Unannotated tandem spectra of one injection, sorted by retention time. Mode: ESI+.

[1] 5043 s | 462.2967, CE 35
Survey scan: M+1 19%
Ion m/z	Intensity [%]
247.2078	2.2
290.3466	2.9
388.2760	2.4
444.3477	100.0

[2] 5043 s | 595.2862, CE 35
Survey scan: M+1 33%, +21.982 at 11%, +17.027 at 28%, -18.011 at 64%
Ion m/z	Intensity [%]
169.1297	9.7
253.3007	6.5
307.3045	6.2
309.3041	14.5
317.3535	14.2
325.2154	6.2
335.3174	18.3
350.4302	6.5
351.2473	15.6
367.3391	15.1
370.2873	11.5
405.4153	4.9
425.9130	7.2
435.1420	9.6
449.2202	5.6
460.8721	5.3
475.4638	23.2
503.4697	5.9
505.5063	6.9
509.4594	5.1
531.3421	6.3
549.4313	4.4
550.9401	11.0
551.6660	8.8
553.2608	5.6
559.4641	30.1
576.6390	24.3
577.4376	100.0

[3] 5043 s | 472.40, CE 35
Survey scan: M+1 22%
Ion m/z	Intensity [%]
177.1473	7.6
183.9080	4.9
203.9714	2.4
246.8585	8.9
247.7703	11.4
254.8890	11.5
293.2833	100.0
295.3425	8.9
325.0768	5.9
339.2390	6.6
391.1052	27.2
395.1073	55.9
426.1808	4.9
431.1918	9.2
441.1942	15.9
444.1480	22.1
454.1761	74.5

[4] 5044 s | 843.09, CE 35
Ion m/z	Intensity [%]
599.4168	28.7
692.2200	33.8
724.7252	88.7
804.3940	18.2
806.3587	14.3
824.9174	100.0

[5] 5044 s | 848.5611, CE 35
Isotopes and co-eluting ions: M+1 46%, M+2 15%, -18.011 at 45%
Ion m/z	Intensity [%]
251.2801	23.8
311.1758	7.8
421.3553	28.2
525.7545	42.6
567.6436	22.4
682.1281	37.1
719.3741	26.4
729.1135	100.0
751.6367	39.5
813.4138	88.5
830.6071	7.8
831.4047	50.9

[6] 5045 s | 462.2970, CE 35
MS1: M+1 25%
Ion m/z	Intensity [%]
247.4733	3.0
309.5519	22.5
315.2205	2.7
445.3588	100.0

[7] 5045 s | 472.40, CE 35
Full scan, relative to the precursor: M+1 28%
Ion m/z	Intensity [%]
139.1833	3.8
142.9598	5.5
145.0307	16.8
171.1676	4.8
180.9707	12.1
185.0526	7.0
205.2386	4.0
223.1420	14.5
227.2026	21.8
236.8835	14.2
251.2032	6.2
269.2896	6.3
311.1940	23.3
325.1471	10.2
339.2758	20.0
341.3326	15.8
347.0068	5.0
353.3157	4.0
395.3270	40.9
413.4774	9.4
415.4393	8.3
419.2872	8.2
423.0650	14.6
441.3404	11.2
448.6751	4.6
454.1230	100.0
455.0167	25.5
463.4229	8.1

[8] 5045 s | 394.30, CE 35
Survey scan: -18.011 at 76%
Ion m/z	Intensity [%]
135.0894	4.3
149.0714	4.3
185.2295	5.5
229.0670	2.9
252.8680	3.5
257.1498	5.2
259.1012	10.1
271.2831	2.5
273.2251	6.6
279.1499	2.1
294.1516	5.5
318.3192	2.1
323.2330	32.9
328.1918	5.1
341.3506	100.0
345.3369	10.2
347.9533	13.4
350.3405	2.7
352.2961	8.6
353.0661	19.7
358.8298	14.8
362.3675	9.4
366.6818	14.8
375.4331	12.0
376.6956	70.5

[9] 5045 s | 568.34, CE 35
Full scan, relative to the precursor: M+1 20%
Ion m/z	Intensity [%]
161.1229	3.3
166.0455	6.4
184.0578	17.5
218.1351	2.7
237.2099	3.3
354.2924	3.2
371.3586	3.5
450.2586	8.9
466.7114	10.7
485.5486	2.1
490.7233	4.9
495.5193	8.0
511.3848	3.6
549.6627	11.4
550.4678	100.0

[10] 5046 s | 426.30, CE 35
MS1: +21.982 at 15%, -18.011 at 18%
Ion m/z	Intensity [%]
152.8855	5.7
166.8302	4.0
205.0518	3.4
253.2848	2.4
255.0249	8.0
283.8327	4.5
304.8899	2.1
311.2652	3.9
312.1487	2.0
313.2664	3.0
340.0133	5.9
348.2159	9.2
351.3615	3.1
365.4286	4.1
367.1619	8.6
378.3665	3.8
383.2564	58.2
407.6823	91.9
408.4207	100.0

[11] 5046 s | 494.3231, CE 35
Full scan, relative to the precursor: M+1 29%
Ion m/z	Intensity [%]
184.1176	16.0
368.9577	3.0
453.9022	6.5
476.4886	39.7
477.4710	100.0

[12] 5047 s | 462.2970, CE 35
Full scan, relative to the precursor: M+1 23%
Ion m/z	Intensity [%]
308.3365	6.6
389.2982	2.8
445.3138	100.0

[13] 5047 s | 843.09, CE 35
Ion m/z	Intensity [%]
240.7287	100.0
261.2497	8.9
341.3062	25.1
373.3239	14.2
490.0690	65.3

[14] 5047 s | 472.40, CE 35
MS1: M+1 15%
Ion m/z	Intensity [%]
135.1472	3.7
144.9110	13.9
181.1474	4.7
195.1259	7.1
241.2409	4.8
255.1097	13.3
268.3084	4.6
269.1453	3.3
283.1775	11.3
297.2001	5.1
311.3737	5.0
325.1104	9.1
339.3925	3.0
358.9277	4.0
395.1383	3.1
395.7636	5.2
398.1358	5.0
401.1721	4.5
403.0879	6.2
413.2761	33.0
419.2349	5.1
420.8410	4.9
423.3196	25.4
426.1317	10.7
429.1652	3.9
431.0018	3.3
454.0896	100.0
454.8893	17.3

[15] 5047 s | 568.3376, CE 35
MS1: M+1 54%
Ion m/z	Intensity [%]
183.9964	56.0
288.2795	5.8
298.1718	23.0
496.6720	8.1
532.4069	19.4
540.2545	9.9
550.5337	100.0

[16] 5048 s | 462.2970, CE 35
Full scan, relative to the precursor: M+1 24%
Ion m/z	Intensity [%]
308.3794	13.9
309.3657	30.1
444.3073	38.1
445.4048	100.0

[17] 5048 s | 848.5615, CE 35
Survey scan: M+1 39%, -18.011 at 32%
Ion m/z	Intensity [%]
531.5538	11.6
595.7322	5.3
688.7103	5.0
689.5923	15.6
707.4948	28.4
712.1413	12.3
735.4384	22.1
750.2060	22.2
757.4362	9.2
772.8499	5.2
788.3405	24.8
791.1585	26.9
792.7730	5.7
812.5043	3.2
830.3033	100.0
831.0132	33.0

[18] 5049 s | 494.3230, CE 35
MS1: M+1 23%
Ion m/z	Intensity [%]
184.0344	16.4
185.0624	2.4
453.8632	4.7
476.4588	26.1
477.5083	100.0

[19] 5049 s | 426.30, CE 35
Ion m/z	Intensity [%]
265.0021	2.8
327.2555	3.0
338.2424	4.5
353.2278	4.7
359.3353	5.2
365.1462	4.5
366.0659	4.8
367.3296	5.7
372.4244	2.9
383.2483	48.4
390.3045	5.9
406.8924	5.4
408.1288	100.0
409.2029	10.0

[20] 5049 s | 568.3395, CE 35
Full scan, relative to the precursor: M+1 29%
Ion m/z	Intensity [%]
184.0180	41.6
195.0128	2.7
334.1718	2.4
419.2950	2.8
437.3793	2.7
467.6503	3.4
480.7622	3.0
507.2258	2.3
526.5965	5.0
532.6530	2.4
537.5259	2.9
549.4958	7.5
550.5400	100.0

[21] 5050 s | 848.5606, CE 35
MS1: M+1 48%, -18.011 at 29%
Ion m/z	Intensity [%]
391.1465	29.0
463.6525	17.6
645.5161	12.1
676.8381	18.1
689.4792	21.5
690.4204	7.9
784.3427	10.1
794.5236	30.8
811.7001	56.1
812.7320	18.9
829.4547	14.2
830.6768	100.0

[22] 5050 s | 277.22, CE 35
Ion m/z	Intensity [%]
93.0604	13.6
107.1014	8.3
120.9746	39.9
135.0738	77.2
149.1651	77.3
159.0171	10.5
161.1126	20.5
163.1211	64.7
167.0521	10.1
173.0842	8.8
175.2090	19.2
177.1234	34.6
179.0830	11.2
181.1273	18.7
185.1214	31.5
193.1750	7.8
195.1024	36.2
199.1920	15.9
207.1162	24.7
209.1964	13.6
212.0678	9.4
213.2235	17.1
217.2565	13.6
221.1717	60.9
231.1922	32.4
235.1855	58.4
241.2077	91.2
259.3030	100.0

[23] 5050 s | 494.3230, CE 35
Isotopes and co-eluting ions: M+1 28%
Ion m/z	Intensity [%]
183.9223	31.3
185.0409	5.2
351.2751	2.9
453.9700	7.9
468.3257	2.4
476.3304	34.6
477.4005	100.0

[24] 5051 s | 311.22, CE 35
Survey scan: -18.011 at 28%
Ion m/z	Intensity [%]
164.9039	2.6
212.1023	2.2
239.0311	2.1
241.2227	4.0
251.1214	4.9
253.1070	7.3
275.2229	26.0
290.9154	2.7
293.1780	100.0

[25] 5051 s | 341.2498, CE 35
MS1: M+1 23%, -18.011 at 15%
Ion m/z	Intensity [%]
159.0798	4.3
225.1045	3.0
307.2798	9.0
325.3059	100.0

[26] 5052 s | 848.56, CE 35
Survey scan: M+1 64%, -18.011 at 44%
Ion m/z	Intensity [%]
292.1561	41.8
477.4125	26.1
588.0649	65.1
690.4131	35.7
701.8559	12.1
812.1796	19.1
829.6707	72.3
830.4316	100.0

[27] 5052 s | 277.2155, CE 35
Ion m/z	Intensity [%]
92.9665	13.0
106.9066	5.5
109.0119	9.2
120.9585	29.0
132.9265	5.6
135.0812	59.2
143.0214	9.2
147.1134	5.2
149.1136	65.0
159.0362	24.9
163.1003	34.0
167.1163	7.9
171.0989	9.4
173.1221	7.5
175.1947	12.1
181.1166	15.1
185.0905	9.9
189.0719	5.1
192.8621	10.0
195.1895	24.2
207.1041	31.3
208.9843	8.6
213.2224	8.4
221.1969	29.3
231.1073	12.0
235.1972	16.9
241.2644	42.2
259.2852	100.0

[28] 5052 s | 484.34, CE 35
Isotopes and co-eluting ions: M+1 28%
Ion m/z	Intensity [%]
240.0586	2.7
243.0234	2.4
310.9701	4.7
342.0019	3.7
343.1479	4.5
358.4367	2.0
370.3697	4.9
371.1473	2.2
386.8312	3.2
406.1711	5.6
413.2554	5.0
423.4146	13.2
424.4497	2.1
425.6604	3.2
427.4945	5.6
432.4216	4.2
438.1726	5.2
441.3150	100.0
442.5184	3.1
445.9819	4.9
447.8004	6.0
449.0893	3.3
466.3968	28.6

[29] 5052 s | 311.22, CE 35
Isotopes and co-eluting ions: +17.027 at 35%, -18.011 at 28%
Ion m/z	Intensity [%]
98.8560	2.0
138.8515	3.9
157.0889	2.5
250.8847	2.3
253.1992	7.4
293.1832	100.0

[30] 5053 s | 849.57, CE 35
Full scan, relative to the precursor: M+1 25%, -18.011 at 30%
Ion m/z	Intensity [%]
526.2170	30.2
669.7222	79.5
831.4372	100.0

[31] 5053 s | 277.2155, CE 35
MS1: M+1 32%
Ion m/z	Intensity [%]
92.9117	24.9
107.0145	10.0
121.0562	28.0
131.0698	8.2
133.0246	17.7
135.0568	65.7
147.1470	20.0
149.0468	100.0
159.0615	15.2
161.1199	23.6
163.1137	69.2
165.0919	8.5
167.1041	13.7
175.1123	14.0
177.1855	11.9
180.9665	26.4
185.1262	8.4
189.1587	12.8
193.1689	20.8
195.0965	52.4
203.0619	16.1
207.1990	32.1
217.1616	13.4
221.1094	57.6
231.1971	23.7
235.1511	71.7
241.2322	73.2
259.2476	79.2

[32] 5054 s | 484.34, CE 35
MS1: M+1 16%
Ion m/z	Intensity [%]
330.2404	9.1
343.2711	15.6
349.8581	3.0
351.2672	5.5
423.3423	2.2
441.3838	100.0
449.3703	2.5
453.2647	11.0
465.8736	6.5
467.0515	33.0

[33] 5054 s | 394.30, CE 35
Ion m/z	Intensity [%]
166.1971	8.3
185.1306	24.7
200.8669	8.2
210.9172	7.3
253.1686	26.2
264.0999	25.8
270.8687	13.3
272.9986	28.9
275.2292	11.3
280.2286	9.1
335.0045	6.8
336.0685	51.4
341.3912	100.0
343.0950	16.6
345.1895	13.4
359.0764	15.9
362.3919	9.9
375.2065	41.6
376.2368	77.3
377.0276	55.3

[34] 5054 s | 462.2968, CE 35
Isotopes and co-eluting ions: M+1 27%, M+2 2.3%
Ion m/z	Intensity [%]
173.0124	4.5
308.3360	4.5
310.3633	9.2
421.2917	10.8
444.0485	3.3
445.6985	29.7
446.3698	100.0
455.5310	2.1

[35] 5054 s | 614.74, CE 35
Ion m/z	Intensity [%]
337.8907	13.7
410.2191	67.4
530.2396	14.5
567.8889	31.3
578.1332	22.5
596.2197	100.0
602.9616	28.6

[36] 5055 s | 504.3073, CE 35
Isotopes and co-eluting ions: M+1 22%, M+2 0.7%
Ion m/z	Intensity [%]
289.3577	4.5
363.3087	48.9
443.4200	10.3
486.3443	100.0

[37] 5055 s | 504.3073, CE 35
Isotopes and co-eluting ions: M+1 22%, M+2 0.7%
Ion m/z	Intensity [%]
363.3206	17.2
364.3578	55.8
443.1422	2.4
444.3780	8.7
486.3390	29.7
487.2791	100.0
496.0295	2.0

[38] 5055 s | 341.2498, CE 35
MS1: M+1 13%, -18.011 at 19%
Ion m/z	Intensity [%]
217.1166	5.5
231.1713	2.3
247.2309	6.3
256.9506	2.2
305.2803	4.8
323.3253	100.0

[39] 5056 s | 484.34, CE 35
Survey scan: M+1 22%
Ion m/z	Intensity [%]
159.8400	3.0
267.2376	5.5
281.1431	3.8
315.3920	3.6
330.0825	4.5
349.0092	15.3
381.1798	4.5
386.1273	3.1
400.7284	26.5
410.2779	34.6
423.3036	50.6
431.0412	8.4
441.2645	100.0
457.4542	10.2
466.3285	14.5

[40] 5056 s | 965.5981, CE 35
Ion m/z	Intensity [%]
389.2940	47.3
433.4723	7.3
445.2952	23.3
451.6572	45.6
504.1545	68.8
507.4572	100.0
669.4837	15.4
681.4148	13.8
897.9100	9.1
904.1272	18.6
947.5591	26.3

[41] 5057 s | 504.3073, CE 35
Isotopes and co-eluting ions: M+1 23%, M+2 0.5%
Ion m/z	Intensity [%]
289.1674	5.8
363.3005	52.7
443.1651	9.0
461.2465	2.3
486.3156	100.0

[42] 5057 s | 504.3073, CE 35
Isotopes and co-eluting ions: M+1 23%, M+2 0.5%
Ion m/z	Intensity [%]
363.3192	18.8
364.3049	45.1
443.6818	2.7
444.3496	6.0
486.4026	32.4
487.3153	100.0

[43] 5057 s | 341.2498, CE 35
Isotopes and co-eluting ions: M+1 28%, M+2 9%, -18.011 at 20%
Ion m/z	Intensity [%]
121.0223	2.8
148.9799	3.1
211.0029	2.2
217.1041	6.4
247.2667	7.9
299.2514	2.1
323.2443	100.0

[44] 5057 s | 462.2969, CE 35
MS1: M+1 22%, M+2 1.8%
Ion m/z	Intensity [%]
172.9820	2.7
249.1873	2.5
292.3643	2.9
308.3494	7.9
309.3796	25.3
310.3676	14.8
421.3270	6.0
445.4508	85.1
446.3414	100.0

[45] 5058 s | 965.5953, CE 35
Ion m/z	Intensity [%]
434.3271	8.5
486.0331	27.6
504.5195	100.0
819.5986	51.7
822.0416	14.1
875.0367	56.2
907.5389	37.4
920.6402	11.4
929.7066	25.2
930.3587	25.0
949.8668	14.0

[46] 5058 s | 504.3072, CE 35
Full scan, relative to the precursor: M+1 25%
Ion m/z	Intensity [%]
289.3334	2.5
363.3152	52.4
443.2981	8.1
486.3091	100.0

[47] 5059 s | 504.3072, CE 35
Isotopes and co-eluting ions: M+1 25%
Ion m/z	Intensity [%]
289.3146	2.3
363.3705	8.8
364.2976	33.1
443.1135	2.8
444.2710	11.5
462.1821	2.6
486.7093	21.5
487.4059	100.0

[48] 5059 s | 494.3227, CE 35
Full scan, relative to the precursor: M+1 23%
Ion m/z	Intensity [%]
184.0606	23.6
414.4083	2.1
475.8753	13.7
476.4918	100.0

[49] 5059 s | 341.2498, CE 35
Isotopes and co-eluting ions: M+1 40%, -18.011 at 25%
Ion m/z	Intensity [%]
122.9675	2.8
216.2579	2.0
217.1180	5.1
224.9836	2.3
231.1974	2.2
245.2444	4.7
305.2560	3.7
323.3319	100.0

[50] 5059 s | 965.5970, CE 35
Ion m/z	Intensity [%]
604.9885	72.3
962.1085	100.0

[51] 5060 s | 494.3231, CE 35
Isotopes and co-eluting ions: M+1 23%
Ion m/z	Intensity [%]
184.0491	14.8
476.4404	100.0

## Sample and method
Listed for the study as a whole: food metagenome, blank sample
Acquired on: LTQ-FT (Thermo Fisher Scientific)
Run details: organism: food metagenome; food: Pork hum
Dataset: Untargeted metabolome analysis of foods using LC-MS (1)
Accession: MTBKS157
